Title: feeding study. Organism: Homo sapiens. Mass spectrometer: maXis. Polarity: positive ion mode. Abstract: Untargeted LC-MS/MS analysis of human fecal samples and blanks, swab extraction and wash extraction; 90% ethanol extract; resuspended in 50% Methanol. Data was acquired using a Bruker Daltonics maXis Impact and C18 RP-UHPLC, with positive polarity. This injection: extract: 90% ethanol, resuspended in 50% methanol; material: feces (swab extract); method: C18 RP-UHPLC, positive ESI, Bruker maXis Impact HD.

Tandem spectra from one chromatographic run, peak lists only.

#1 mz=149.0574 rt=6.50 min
[77.038] 335,
[91.054] 81,
[95.047] 114,
[105.033] 1000,
[105.068] 82,
[106.034] 117,
[117.068] 50,
[149.058] 280

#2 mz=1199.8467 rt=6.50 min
[357.275] 33,
[413.262] 224,
[414.263] 45,
[415.276] 1000,
[416.280] 208,
[417.282] 39,
[433.287] 147,
[434.290] 39,
[807.562] 175,
[808.566] 92,
[809.559] 44

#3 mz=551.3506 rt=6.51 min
[124.074] 28,
[126.090] 33,
[136.110] 250,
[137.113] 31,
[180.099] 1000,
[181.103] 122,
[259.177] 196,
[260.180] 37,
[299.172] 27,
[300.178] 38,
[301.186] 36,
[305.181] 32,
[426.269] 66

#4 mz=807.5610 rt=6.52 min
[123.039] 34,
[137.055] 33,
[209.077] 28,
[223.092] 28,
[357.275] 52,
[413.169] 30,
[413.261] 261,
[414.265] 61,
[415.183] 25,
[415.275] 1000,
[416.280] 226,
[417.287] 33,
[433.287] 140,
[434.289] 28

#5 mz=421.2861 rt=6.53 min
[97.064] 74,
[121.099] 48,
[123.040] 49,
[123.078] 62,
[135.078] 61,
[151.073] 1000,
[152.077] 89,
[177.088] 301,
[178.090] 48,
[191.104] 863,
[192.108] 100,
[205.119] 377,
[206.124] 49,
[419.259] 44

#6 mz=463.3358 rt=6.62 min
[123.040] 68,
[123.080] 100,
[151.074] 97,
[181.047] 95,
[191.104] 59,
[195.062] 166,
[209.078] 130,
[223.093] 194,
[237.108] 167,
[251.124] 143,
[265.143] 73,
[445.324] 1000,
[446.330] 335,
[447.333] 75

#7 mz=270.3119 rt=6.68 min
[81.069] 20,
[97.064] 21,
[102.128] 19,
[107.084] 30,
[109.063] 19,
[109.100] 22,
[121.099] 33,
[123.076] 16,
[149.092] 15,
[175.107] 16,
[184.203] 50,
[186.219] 318,
[187.223] 19,
[270.311] 1000

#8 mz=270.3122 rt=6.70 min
[85.099] 24,
[91.053] 23,
[93.069] 28,
[95.086] 47,
[97.065] 22,
[102.127] 67,
[109.100] 29,
[121.100] 39,
[123.079] 61,
[124.083] 22,
[137.094] 32,
[184.206] 42,
[186.219] 316,
[270.312] 1000

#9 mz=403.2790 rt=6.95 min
[97.062] 208,
[99.043] 162,
[109.063] 161,
[111.042] 207,
[119.085] 130,
[123.040] 165,
[123.079] 274,
[151.074] 734,
[159.076] 171,
[169.088] 127,
[177.090] 1000,
[191.104] 796,
[197.077] 285,
[205.120] 456

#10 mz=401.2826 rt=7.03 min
[97.063] 69,
[99.043] 70,
[109.100] 58,
[113.060] 61,
[121.065] 109,
[123.079] 89,
[123.114] 56,
[131.083] 61,
[133.100] 62,
[135.114] 72,
[149.094] 112,
[151.073] 129,
[255.121] 60,
[401.281] 1000

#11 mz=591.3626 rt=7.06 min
[123.040] 74,
[137.056] 45,
[180.100] 342,
[181.083] 65,
[197.074] 67,
[237.107] 45,
[255.116] 38,
[299.138] 271,
[300.137] 48,
[301.151] 598,
[302.154] 100,
[329.153] 42,
[533.362] 83,
[591.364] 1000

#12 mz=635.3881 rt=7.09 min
[97.064] 91,
[123.077] 85,
[125.059] 101,
[137.055] 93,
[137.093] 74,
[181.081] 81,
[195.097] 88,
[197.074] 96,
[211.093] 105,
[237.104] 97,
[251.125] 77,
[279.116] 85,
[329.152] 127,
[635.390] 1000
